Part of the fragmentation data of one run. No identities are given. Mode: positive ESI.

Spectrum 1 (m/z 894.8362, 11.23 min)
strong (>30%): 621.5779 894.8322
medium (5-30%): 549.5593 551.5013 579.5338 593.5468 607.5638
weak (<5%): 495.4344 523.4701 537.4831 565.5161 594.5739 595.5540 597.4849 599.5047 620.5883 621.4924 635.5884 649.6076 780.7562 812.7499 853.8441 877.7137 877.8029

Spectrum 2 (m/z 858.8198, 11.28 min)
strong (>30%): 559.5401 561.5568 858.8198
medium (5-30%): 587.5726 841.7951
weak (<5%): 263.2350 265.2507 369.3492 545.4949 561.4857 563.5776 573.4851 573.5638 575.4938 585.5566 738.5832

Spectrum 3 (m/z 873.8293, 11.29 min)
strong (>30%): 573.4857 574.4855 575.4974 576.5037 600.5020 602.5203 856.7416
medium (5-30%): 576.5726 577.5163 578.5208 591.5671 599.5026 601.5146 688.6221 838.7249
weak (<5%): 59.0634 184.0716 263.2356 573.5620 573.6486 574.5660 575.5780 578.5012 593.5833 603.5314 617.5855 870.9324 870.9717

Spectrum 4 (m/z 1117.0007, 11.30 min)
strong (>30%): 1117.0032
medium (5-30%): 551.5002 561.4854 563.5013 575.4993 577.5147 587.4996 589.5148 843.7374 922.8215
weak (<5%): 549.4868 565.5166 573.4854 591.5350 601.5084 603.5278 615.5284 815.7023 817.7284 819.7317 825.7197 829.7195 831.7395 845.7544 857.7542 871.7615 921.8119 1099.9777

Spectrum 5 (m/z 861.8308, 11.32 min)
strong (>30%): 861.8270
medium (5-30%): 59.0637 562.4915 564.5016 576.5100 676.6220
weak (<5%): 560.5417 561.4714 561.4873 562.4630 562.5618 563.5419 563.5676 575.4905 587.4967 587.5226 588.4988 588.5425 589.5324 590.4996 590.5234 601.5168 602.5015 604.5050 604.5429 844.7504 844.8286 844.8593

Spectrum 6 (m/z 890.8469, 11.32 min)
strong (>30%): 591.5670 593.5835 617.5836 890.8449
medium (5-30%): 575.5001 589.5517 603.5308 619.5997 873.8186
weak (<5%): 547.4723 561.5171 563.5370 565.5546 577.5128 605.5424 631.5661 645.6124

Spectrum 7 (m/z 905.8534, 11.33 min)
strong (>30%): 604.5361 605.5429 606.5504
medium (5-30%): 577.5179 578.5217 603.5312 623.4949 631.5632 632.5650 888.7942
weak (<5%): 601.5148 602.5305 608.5615 625.5162

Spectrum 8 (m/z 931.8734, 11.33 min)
strong (>30%): 931.8641
medium (5-30%): 59.0635 604.5345 631.5655 632.5649
weak (<5%): 601.5094 602.5223 603.5303 605.5358 629.5337 630.5447 633.5693 634.5790 849.6816 873.7170 905.7521 914.8207

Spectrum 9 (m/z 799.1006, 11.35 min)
strong (>30%): 217.0179 411.0437
medium (5-30%): 587.0645 605.0736 799.0957
weak (<5%): 393.0223 393.0408 409.7163 523.4758 659.6444 725.6953

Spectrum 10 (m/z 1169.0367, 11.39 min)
strong (>30%): 895.7669 1169.0320
medium (5-30%): 587.5011 601.5166 603.5303 613.5148 615.5327 869.7539 871.7696
weak (<5%): 261.2249 339.2826 573.4911 575.4986 577.5161 585.4851 589.5120 599.4983 617.5457 851.7439 855.7361 867.7294 881.7554 886.7761 897.7618 897.8008 912.7936 974.8471 1152.0109

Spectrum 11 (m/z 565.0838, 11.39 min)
strong (>30%): 371.0529
medium (5-30%): 195.0355 329.0088 565.0772
weak (<5%): 116.9687 159.0158 237.0865 268.9460 294.9933 310.9966 353.0453

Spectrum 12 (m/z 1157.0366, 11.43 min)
strong (>30%): 603.5314 857.7534 1157.0310
medium (5-30%): 575.5007 577.5158 601.5163 883.7688 1140.0042
weak (<5%): 263.2362 339.2888 545.4905 573.4866 579.5302 599.5007 605.5456 629.5458 839.7407 855.7382 859.7678 865.7573 885.7831 900.7938 992.8636 1153.3099

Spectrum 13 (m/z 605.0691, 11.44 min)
strong (>30%): 217.0177 411.0475
weak (<5%): 177.1239 263.1637

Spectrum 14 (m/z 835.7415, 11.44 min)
strong (>30%): 535.5426 536.5449 561.5585 562.5624
medium (5-30%): 563.5751 564.5764 818.7957
weak (<5%): 239.2401 257.2487 265.2521 519.5027 534.5231 550.5599 560.7721 575.5690 576.5002 576.5820 577.5899 578.5861 589.6035 590.5934 753.6202 776.5834

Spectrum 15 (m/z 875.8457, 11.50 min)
strong (>30%): 575.5009 576.5052 577.5168 578.5199 601.5170 602.5202 604.5339
medium (5-30%): 603.5318 690.6411 858.7593
weak (<5%): 59.0637 263.2365 265.2542 574.4900 619.6020 840.7479 872.9773

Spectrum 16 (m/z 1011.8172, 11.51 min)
strong (>30%): 195.0367 1011.8247
medium (5-30%): 575.5032 576.5063 577.5206 578.5239 601.5164 602.5181 604.5344 853.7457 905.7607 929.8492 953.8420
weak (<5%): 69.0509 116.9691 602.5032 690.6581 817.6638 849.7038 853.6743 858.7806 875.6793 875.6986 929.7156 929.8107 929.8242 951.7603 967.7921

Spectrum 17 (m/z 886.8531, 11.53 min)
strong (>30%): 587.5720 589.5883 886.8534
medium (5-30%): 869.8208
weak (<5%): 263.2348 265.2491 559.5424 561.5583 587.5038 589.5134 591.5375 599.4965 601.5158 613.5831 615.6041 851.8207 865.7856 869.7716 883.9481 884.0075

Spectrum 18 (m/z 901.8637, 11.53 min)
strong (>30%): 601.5161 602.5192 604.5331
medium (5-30%): 603.5309 884.7679
weak (<5%): 59.0627 265.2519 339.2845 599.5030 600.5057 619.5961 645.6038 866.7649

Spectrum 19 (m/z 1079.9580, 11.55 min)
strong (>30%): 195.0360 1079.9552
medium (5-30%): 885.8841 897.8118
weak (<5%): 59.0640 116.9672 196.0373 237.0840 603.5277 611.4489 639.4851 639.5146 737.5991 812.7951 871.8132 881.8745 883.7719 883.8967 884.8882 885.7819 885.9222 897.8348 921.7385 994.8745 997.8629 1041.9409 1057.6941 1062.9561

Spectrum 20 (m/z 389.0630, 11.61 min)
strong (>30%): 116.9683 195.0356
medium (5-30%): 134.9772 371.0525 389.0664
weak (<5%): 152.9925 329.0174 345.0271

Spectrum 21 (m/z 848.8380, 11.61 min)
strong (>30%): 549.5577 575.5004 575.5709 577.5135 848.8301
medium (5-30%): 533.5275 549.4822 551.4999 561.5563 577.5880 603.5319
weak (<5%): 239.2374 265.2506 505.4954 519.5115 521.5258 547.4645 547.5360 548.4669 550.4898 563.5757 573.7113 576.1693 576.5056 589.5877 591.6039 831.7353 831.8206

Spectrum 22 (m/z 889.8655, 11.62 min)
strong (>30%): 889.8604
medium (5-30%): 59.0632 590.5163 592.5369 604.5331
weak (<5%): 573.4996 575.4998 589.5142 591.5507 601.5142 602.5186 603.5179 603.5487 615.5242

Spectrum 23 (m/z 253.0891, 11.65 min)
strong (>30%): 59.0628 116.9681 195.0360
medium (5-30%): 134.9776 253.0890
weak (<5%): 88.9377 114.9510 118.9830 152.9904 177.0217 193.0025

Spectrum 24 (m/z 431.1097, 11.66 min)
strong (>30%): 195.0347 237.0816
medium (5-30%): 116.9679
weak (<5%): 134.9819 152.9889 345.9614 413.1034 431.1065

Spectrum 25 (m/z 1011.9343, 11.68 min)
strong (>30%): 993.8763 1011.9419
medium (5-30%): 59.0627 711.6275
weak (<5%): 195.0312 853.7294 929.7368

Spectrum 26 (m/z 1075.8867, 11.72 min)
strong (>30%): 881.8746 993.8757 1075.8903
medium (5-30%): 881.7481
weak (<5%): 195.0364 808.7959 998.7830 1028.8392

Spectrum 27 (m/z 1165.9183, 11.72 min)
strong (>30%): 195.0360 1165.9266
medium (5-30%): 892.8446 971.9167 993.8709 1130.9330
weak (<5%): 116.9685 573.4849 575.5226 600.4942 602.5359 808.7688 866.7963 866.8700 867.8239 868.7847 868.8906 881.8610 881.8837 894.8569 998.7700 1015.9583 1028.8276 1084.8311 1102.8618 1130.9082 1149.0643 1162.2365

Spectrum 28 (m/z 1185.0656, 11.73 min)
strong (>30%): 1185.0658
medium (5-30%): 601.5156 603.5321 605.5491 883.7726 885.7837 911.8017
weak (<5%): 573.4727 575.5010 577.5167 629.5453 631.5596 855.7343 857.7515 887.8008 913.8190 1020.8961 1168.0496 1181.2214

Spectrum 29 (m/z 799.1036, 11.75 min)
strong (>30%): 217.0172 411.0451 605.0720
medium (5-30%): 799.1127
weak (<5%): 393.0328 587.0566 725.6999 780.6666 781.7648

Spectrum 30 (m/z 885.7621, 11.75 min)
strong (>30%): 885.7664
weak (<5%): 59.0658 524.4694 588.5152 590.5061 600.5026 601.5195 603.5339 798.5508 811.8172

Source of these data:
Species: Mus musculus
Material: Sciatic Nerve
Health: control
Genotype: db/m control
Method: positive ion mode
Dataset: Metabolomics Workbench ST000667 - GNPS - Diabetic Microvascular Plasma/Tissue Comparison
